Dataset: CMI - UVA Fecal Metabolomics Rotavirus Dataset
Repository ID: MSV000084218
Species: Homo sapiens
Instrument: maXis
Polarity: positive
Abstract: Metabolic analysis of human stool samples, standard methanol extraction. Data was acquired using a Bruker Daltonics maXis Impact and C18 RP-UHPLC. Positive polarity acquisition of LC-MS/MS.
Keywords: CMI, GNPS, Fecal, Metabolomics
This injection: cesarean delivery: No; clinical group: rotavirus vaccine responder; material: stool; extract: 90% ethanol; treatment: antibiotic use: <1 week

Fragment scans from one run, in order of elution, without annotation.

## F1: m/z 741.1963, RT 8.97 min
add_peak(149.046, 35) / add_peak(167.056, 30) / add_peak(225.044, 45) / add_peak(239.096, 26) / add_peak(281.055, 29) / add_peak(299.063, 100) / add_peak(300.064, 22) / add_peak(359.030, 33) / add_peak(415.038, 21) / add_peak(429.085, 22)

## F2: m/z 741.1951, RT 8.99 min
add_peak(117.091, 20) / add_peak(149.045, 34) / add_peak(167.057, 22) / add_peak(225.042, 28) / add_peak(239.097, 27) / add_peak(299.063, 100) / add_peak(300.063, 35) / add_peak(359.028, 37) / add_peak(429.097, 17) / add_peak(503.116, 15)

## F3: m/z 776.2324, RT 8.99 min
add_peak(149.044, 37) / add_peak(207.031, 32) / add_peak(225.043, 61) / add_peak(281.051, 33) / add_peak(355.072, 46) / add_peak(357.069, 30) / add_peak(371.104, 100) / add_peak(445.122, 40) / add_peak(607.455, 40) / add_peak(693.994, 88)

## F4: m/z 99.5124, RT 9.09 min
add_peak(88.005, 39) / add_peak(97.010, 100) / add_peak(97.079, 9) / add_peak(98.005, 8)

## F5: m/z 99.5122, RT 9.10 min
add_peak(78.999, 7) / add_peak(80.000, 10) / add_peak(82.067, 7) / add_peak(88.005, 49) / add_peak(89.001, 18) / add_peak(93.055, 6) / add_peak(97.010, 100) / add_peak(97.999, 7)

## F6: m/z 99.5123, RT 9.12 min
add_peak(79.000, 24) / add_peak(88.005, 42) / add_peak(89.004, 20) / add_peak(97.008, 100) / add_peak(98.007, 21)

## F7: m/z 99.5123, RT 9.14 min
add_peak(79.001, 12) / add_peak(83.994, 18) / add_peak(84.992, 22) / add_peak(88.004, 100) / add_peak(93.001, 17) / add_peak(97.011, 53) / add_peak(98.008, 34)

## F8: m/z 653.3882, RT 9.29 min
add_peak(95.085, 7) / add_peak(243.085, 6) / add_peak(265.254, 6) / add_peak(337.108, 50) / add_peak(338.115, 10) / add_peak(341.153, 6) / add_peak(355.265, 8) / add_peak(634.567, 6) / add_peak(650.544, 12) / add_peak(653.390, 100)

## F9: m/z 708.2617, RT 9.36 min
add_peak(227.201, 67) / add_peak(237.069, 27) / add_peak(299.024, 28) / add_peak(317.032, 32) / add_peak(383.087, 30) / add_peak(651.202, 24) / add_peak(667.234, 100) / add_peak(668.241, 40) / add_peak(669.229, 43) / add_peak(708.262, 39)

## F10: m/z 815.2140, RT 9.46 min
add_peak(167.055, 19) / add_peak(225.045, 19) / add_peak(239.095, 47) / add_peak(267.000, 22) / add_peak(299.063, 81) / add_peak(300.058, 26) / add_peak(355.072, 100) / add_peak(356.074, 22) / add_peak(359.029, 22) / add_peak(813.644, 26)

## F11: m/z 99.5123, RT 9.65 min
add_peak(79.995, 14) / add_peak(88.004, 32) / add_peak(92.949, 6) / add_peak(96.933, 10) / add_peak(97.009, 100) / add_peak(98.007, 12)

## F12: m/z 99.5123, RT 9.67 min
add_peak(76.933, 9) / add_peak(80.933, 8) / add_peak(88.005, 10) / add_peak(88.077, 11) / add_peak(89.001, 26) / add_peak(90.001, 5) / add_peak(97.009, 100) / add_peak(98.000, 18)

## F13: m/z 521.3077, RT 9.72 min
add_peak(132.097, 9) / add_peak(139.114, 9) / add_peak(147.064, 9) / add_peak(191.002, 9) / add_peak(207.035, 8) / add_peak(223.059, 15) / add_peak(225.061, 13) / add_peak(281.051, 8) / add_peak(299.064, 19) / add_peak(521.312, 100)

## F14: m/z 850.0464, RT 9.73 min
add_peak(99.080, 14) / add_peak(166.131, 11) / add_peak(212.915, 17) / add_peak(215.145, 14) / add_peak(228.911, 21) / add_peak(248.916, 11) / add_peak(299.924, 12) / add_peak(675.978, 11) / add_peak(807.999, 100) / add_peak(809.004, 14)

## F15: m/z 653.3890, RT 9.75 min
add_peak(95.088, 4) / add_peak(167.003, 4) / add_peak(227.090, 6) / add_peak(264.271, 12) / add_peak(265.277, 15) / add_peak(266.271, 3) / add_peak(283.269, 4) / add_peak(337.113, 12) / add_peak(651.451, 3) / add_peak(653.389, 100)

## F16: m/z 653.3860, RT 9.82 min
add_peak(117.091, 5) / add_peak(189.004, 8) / add_peak(225.041, 4) / add_peak(249.063, 5) / add_peak(309.270, 5) / add_peak(337.103, 11) / add_peak(337.164, 8) / add_peak(339.174, 4) / add_peak(651.451, 5) / add_peak(653.390, 100)

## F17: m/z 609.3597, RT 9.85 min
add_peak(81.068, 7) / add_peak(99.081, 5) / add_peak(109.101, 4) / add_peak(204.114, 4) / add_peak(265.271, 4) / add_peak(268.299, 7) / add_peak(285.014, 5) / add_peak(325.309, 4) / add_peak(607.489, 6) / add_peak(609.362, 100)

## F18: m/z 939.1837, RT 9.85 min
add_peak(87.043, 25) / add_peak(101.097, 23) / add_peak(108.085, 43) / add_peak(115.076, 45) / add_peak(117.091, 100) / add_peak(137.106, 42) / add_peak(166.127, 28) / add_peak(175.132, 30) / add_peak(204.156, 25) / add_peak(233.174, 31)

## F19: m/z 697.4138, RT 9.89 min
add_peak(83.084, 4) / add_peak(132.101, 6) / add_peak(180.114, 5) / add_peak(238.122, 5) / add_peak(272.156, 4) / add_peak(393.337, 4) / add_peak(464.854, 4) / add_peak(652.417, 4) / add_peak(695.458, 4) / add_peak(697.414, 100)

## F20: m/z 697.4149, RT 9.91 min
add_peak(89.057, 5) / add_peak(108.088, 5) / add_peak(123.040, 5) / add_peak(123.080, 5) / add_peak(123.117, 6) / add_peak(180.846, 5) / add_peak(260.088, 5) / add_peak(359.169, 5) / add_peak(694.561, 5) / add_peak(697.414, 100)

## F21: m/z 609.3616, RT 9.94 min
add_peak(83.051, 4) / add_peak(83.087, 5) / add_peak(264.272, 5) / add_peak(273.181, 4) / add_peak(303.016, 4) / add_peak(536.817, 4) / add_peak(564.356, 4) / add_peak(593.335, 5) / add_peak(606.424, 7) / add_peak(609.363, 100)

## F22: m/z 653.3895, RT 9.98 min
add_peak(108.083, 6) / add_peak(134.024, 6) / add_peak(137.107, 7) / add_peak(186.128, 7) / add_peak(195.150, 9) / add_peak(337.107, 36) / add_peak(338.114, 12) / add_peak(651.459, 8) / add_peak(651.689, 10) / add_peak(653.388, 100)

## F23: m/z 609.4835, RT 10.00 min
add_peak(155.040, 9) / add_peak(193.047, 7) / add_peak(267.005, 6) / add_peak(282.280, 7) / add_peak(331.280, 6) / add_peak(537.271, 8) / add_peak(548.286, 6) / add_peak(606.505, 13) / add_peak(607.430, 24) / add_peak(609.491, 100)

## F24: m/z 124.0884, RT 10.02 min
add_peak(83.062, 5) / add_peak(95.089, 1) / add_peak(105.956, 2) / add_peak(107.061, 1) / add_peak(124.088, 100)
